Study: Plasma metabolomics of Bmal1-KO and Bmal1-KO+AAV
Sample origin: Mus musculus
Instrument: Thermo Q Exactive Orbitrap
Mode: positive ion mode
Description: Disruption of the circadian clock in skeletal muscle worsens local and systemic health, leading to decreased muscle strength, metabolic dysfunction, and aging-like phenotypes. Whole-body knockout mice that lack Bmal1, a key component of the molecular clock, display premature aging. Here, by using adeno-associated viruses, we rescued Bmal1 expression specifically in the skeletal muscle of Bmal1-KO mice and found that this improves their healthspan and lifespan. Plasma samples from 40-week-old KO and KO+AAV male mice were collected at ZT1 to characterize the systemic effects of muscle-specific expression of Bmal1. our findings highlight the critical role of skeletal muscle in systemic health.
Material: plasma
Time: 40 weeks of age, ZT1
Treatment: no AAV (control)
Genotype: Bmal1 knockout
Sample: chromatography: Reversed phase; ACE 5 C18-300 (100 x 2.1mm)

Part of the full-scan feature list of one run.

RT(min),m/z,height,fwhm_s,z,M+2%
0.82,494.841,5.9e5,2,-,-
0.82,330.752,5.9e5,2,-,-
0.82,396.008,5.7e5,2,-,-
0.82,388.710,5.7e5,2,-,-
0.82,372.736,4.8e5,2,-,-
0.82,392.901,4.6e5,2,-,-
0.82,390.708,4.5e5,2,-,-
0.82,288.769,3.8e5,2,-,-
0.82,374.734,3.7e5,2,-,-
0.82,181.058,3.7e5,2,-,-
0.82,510.815,3.5e5,2,-,-
0.82,172.852,3.3e5,2,-,-
0.82,271.965,3.3e5,2,-,-
0.82,446.669,3.0e5,2,-,-
0.82,448.666,2.4e5,2,-,-
0.82,434.886,2.4e5,2,-,-
0.82,346.726,2.0e5,2,-,-
0.82,508.818,1.9e5,2,-,-
0.82,229.979,1.9e5,2,-,-
0.82,370.739,1.8e5,2,-,-
0.82,116.891,1.8e5,1,-,-
0.82,276.787,1.7e5,1,-,-
0.82,396.895,1.7e5,2,-,-
0.82,142.977,1.7e5,2,-,-
0.82,511.926,1.7e5,1,-,-
0.82,348.723,1.6e5,2,-,-
0.82,334.747,1.6e5,1,-,-
0.82,287.937,1.5e5,1,-,-
0.82,614.949,1.5e5,2,-,-
0.82,413.979,1.5e5,2,-,-
0.82,158.875,1.4e5,2,-,-
0.82,554.795,1.4e5,1,-,-
0.82,506.625,1.4e5,1,-,-
0.82,571.881,1.3e5,2,-,-
0.82,471.938,1.3e5,2,-,-
0.82,504.628,1.3e5,2,-,-
0.82,354.024,5.2e5,2,-,-
0.82,398.004,4.2e5,2,-,-
0.82,455.964,3.8e5,2,-,-
0.82,453.966,3.2e5,3,-,-
0.82,404.684,2.9e5,2,-,-
0.82,406.682,2.8e5,2,-,-
0.82,207.998,2.4e5,2,-,-
0.82,411.981,2.4e5,2,-,-
0.82,142.900,2.0e5,2,-,-
0.82,432.693,2.0e5,1,-,-
0.82,430.694,2.0e5,2,-,-
0.82,402.687,1.8e5,1,-,-
0.82,321.970,1.6e5,2,-,-
0.82,490.122,1.4e5,1,-,-
0.82,498.835,1.3e5,2,-,-
0.82,377.931,1.3e5,2,-,-
0.82,408.679,1.3e5,1,-,-
0.82,107.967,1.2e5,1,-,-
0.82,211.019,1.2e5,2,-,-
0.82,244.079,5.8e5,4,-,-
0.82,303.086,2.3e5,1,-,-
0.82,529.895,1.1e5,1,-,-
0.82,462.644,9.1e4,1,-,-
0.82,209.003,8.9e4,3,-,-
0.83,241.007,5.1e5,2,-,-
0.83,165.013,4.3e5,2,-,-
0.83,104.992,4.0e5,2,-,-
0.83,331.109,2.9e5,3,-,-
0.83,287.012,2.4e5,2,-,-
0.83,356.021,1.8e5,2,-,-
0.83,330.995,1.6e5,2,-,-
0.83,271.039,8.3e5,2,-,-
0.83,98.996,5.6e5,3,-,-
0.83,126.052,5.4e5,2,-,-
0.83,208.890,4.5e5,3,-,-
0.83,222.867,4.0e5,2,-,-
0.83,217.067,2.8e5,3,-,-
0.83,393.941,2.8e5,2,-,-
0.83,84.019,2.7e5,2,-,-
0.83,264.851,2.2e5,2,-,-
0.83,189.046,2.0e5,2,-,-
0.83,135.003,1.7e5,3,-,-
0.83,477.167,1.7e5,1,-,-
0.83,205.024,1.6e5,1,-,-
0.83,282.822,1.4e5,2,-,-
0.83,280.826,1.2e5,1,-,-
0.83,469.941,1.2e5,2,-,-
0.83,234.893,1.2e5,2,-,-
0.83,406.036,1.2e5,1,-,-
0.83,233.000,1.1e5,1,-,-
0.83,153.063,1.1e5,1,-,-
0.83,238.841,1.0e5,1,-,-
0.83,353.092,1.0e5,2,-,-
0.83,199.126,9.6e4,1,-,-
0.83,116.992,8.9e4,2,-,-
0.83,344.728,8.7e4,2,-,-
0.83,206.893,8.0e5,2,-,-
0.83,120.102,6.5e5,2,-,-
0.83,204.009,6.0e5,2,-,-
0.83,216.922,5.9e5,2,-,-
0.83,293.998,4.9e5,2,-,-
0.83,337.980,3.6e5,2,-,-
0.83,328.998,3.4e5,2,-,-
0.83,232.897,2.7e5,2,-,-
